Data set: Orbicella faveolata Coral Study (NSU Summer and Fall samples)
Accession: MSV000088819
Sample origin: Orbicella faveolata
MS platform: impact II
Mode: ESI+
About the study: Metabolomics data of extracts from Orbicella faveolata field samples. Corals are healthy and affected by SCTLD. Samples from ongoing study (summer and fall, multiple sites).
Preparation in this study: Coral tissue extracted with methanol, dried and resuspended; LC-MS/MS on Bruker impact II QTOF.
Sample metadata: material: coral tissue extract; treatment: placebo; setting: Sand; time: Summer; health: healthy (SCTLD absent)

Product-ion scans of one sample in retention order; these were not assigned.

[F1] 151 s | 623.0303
103.0049  47;
125.9916  160;
186.9623  73;
247.9331  96;
267.9422  104;
269.9365  156;
287.9491  101;
289.9440  227;
290.9279  187;
311.9479  145;
331.9540  398;
333.9501  139;
351.9601  313;
353.9554  133;
373.9651  92;
393.9714  574;
413.9783  365;
415.9743  289;
455.9886  400;
475.9954  409;
540.0076  999

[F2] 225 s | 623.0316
125.9914  147;
186.9623  60;
206.9697  44;
227.9255  57;
245.9354  48;
247.9322  55;
267.9403  95;
269.9369  162;
287.9467  118;
289.9427  227;
290.9269  137;
331.9535  389;
333.9490  115;
351.9599  280;
353.9565  124;
373.9642  137;
393.9698  615;
395.9670  122;
413.9768  406;
415.9721  304;
455.9874  457;
477.9901  633;
540.0060  999;
558.0166  347

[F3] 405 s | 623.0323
125.9918  180;
245.9360  84;
269.9366  179;
287.9484  115;
289.9429  261;
311.9463  113;
331.9540  361;
351.9581  272;
353.9570  117;
373.9648  159;
393.9704  661;
413.9769  349;
455.9885  461;
477.9893  566;
540.0070  999

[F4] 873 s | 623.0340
184.0736  944;
393.9714  414;
455.9878  401;
540.0057  999

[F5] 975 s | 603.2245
471.2174  32;
484.1893  44;
498.2050  336;
527.2072  235;
603.2219  999

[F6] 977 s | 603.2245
484.1899  40;
499.2114  309;
527.2074  234;
603.2227  999

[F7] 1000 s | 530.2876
103.0389  300;
119.0853  101;
389.2686  841;
515.2430  999

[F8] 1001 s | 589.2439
472.2206  31;
485.2324  110;
529.2221  158;
587.2269  70;
589.2419  999

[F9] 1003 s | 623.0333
289.9431  230;
291.9394  119;
331.9546  335;
393.9697  389;
413.9789  242;
455.9876  290;
540.0068  845;
558.0190  240;
623.0298  999

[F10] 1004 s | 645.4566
86.0968  33;
104.1069  999;
132.1017  230;
184.0730  32;
264.2682  27;
518.4915  45

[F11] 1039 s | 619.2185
184.0713  57;
393.9705  81;
470.2097  114;
477.9918  72;
487.2130  131;
531.2023  428;
619.2152  999

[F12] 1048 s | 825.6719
86.0963  28;
175.1110  56;
184.0726  882;
191.1059  338;
215.1425  22;
395.3304  207;
413.3408  999;
823.6410  87

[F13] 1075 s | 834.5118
104.1067  36;
111.0437  42;
137.0591  227;
165.0896  23;
184.0727  429;
203.1785  41;
231.1733  97;
249.1840  187;
277.1789  999;
341.3037  57;
351.2167  39;
617.4759  131;
649.5023  120;
802.4848  114;
834.5109  446

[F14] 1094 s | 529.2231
91.0544  27;
103.0384  50;
389.2669  162;
456.2296  205;
529.2219  999

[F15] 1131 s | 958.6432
215.1425  78;
223.0517  97;
271.2051  160;
279.1143  210;
335.1762  174;
453.1233  89;
509.1851  341;
565.2479  94;
621.3098  999

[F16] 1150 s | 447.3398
79.0548  28;
105.0697  999;
181.0788  62;
445.3235  122;
447.3396  417

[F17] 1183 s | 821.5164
86.0965  25;
124.9996  31;
184.0725  999;
519.2933  41;
821.5151  215

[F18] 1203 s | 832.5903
104.1069  576;
184.0726  883;
276.1420  48;
786.5476  199;
832.5901  999

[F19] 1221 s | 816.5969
104.1069  999;
132.1016  361;
184.0729  491;
305.2112  39;
798.5848  99;
814.5795  55;
816.5960  844

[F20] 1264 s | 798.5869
104.1070  518;
132.1016  149;
184.0728  999;
796.6185  117;
798.5854  486

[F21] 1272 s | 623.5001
85.0285  218;
101.0708  999;
144.1014  24

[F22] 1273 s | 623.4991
85.0285  260;
101.0710  999;
144.1028  25

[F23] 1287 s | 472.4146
83.0863  49;
165.0906  999;
431.3868  227;
472.4130  317

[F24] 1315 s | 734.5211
85.0287  46;
104.1071  999;
132.1020  282;
236.1487  266;
732.5752  424;
734.5159  771

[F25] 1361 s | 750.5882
91.0542  53;
104.1071  895;
184.0729  362;
361.2731  241;
750.5862  999

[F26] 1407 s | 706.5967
85.0288  629;
123.1172  55;
236.1488  192;
704.5799  117;
706.5957  999

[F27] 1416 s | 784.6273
81.0703  25;
86.0968  40;
93.0697  21;
96.0810  46;
108.0804  28;
133.1013  28;
147.1174  23;
184.0732  999;
236.1496  96;
259.2417  76;
276.2686  616;
328.3216  68;
498.3784  71;
524.3973  38;
604.5654  99;
766.6179  225

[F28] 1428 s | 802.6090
104.1071  142;
132.1024  36;
184.0730  999;
800.5946  113;
802.6134  89

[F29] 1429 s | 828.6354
104.1071  363;
132.1018  126;
184.0731  999;
825.6520  54;
828.6326  492

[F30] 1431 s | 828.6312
104.1072  317;
132.1019  112;
184.0729  999;
825.6549  46;
828.6320  412
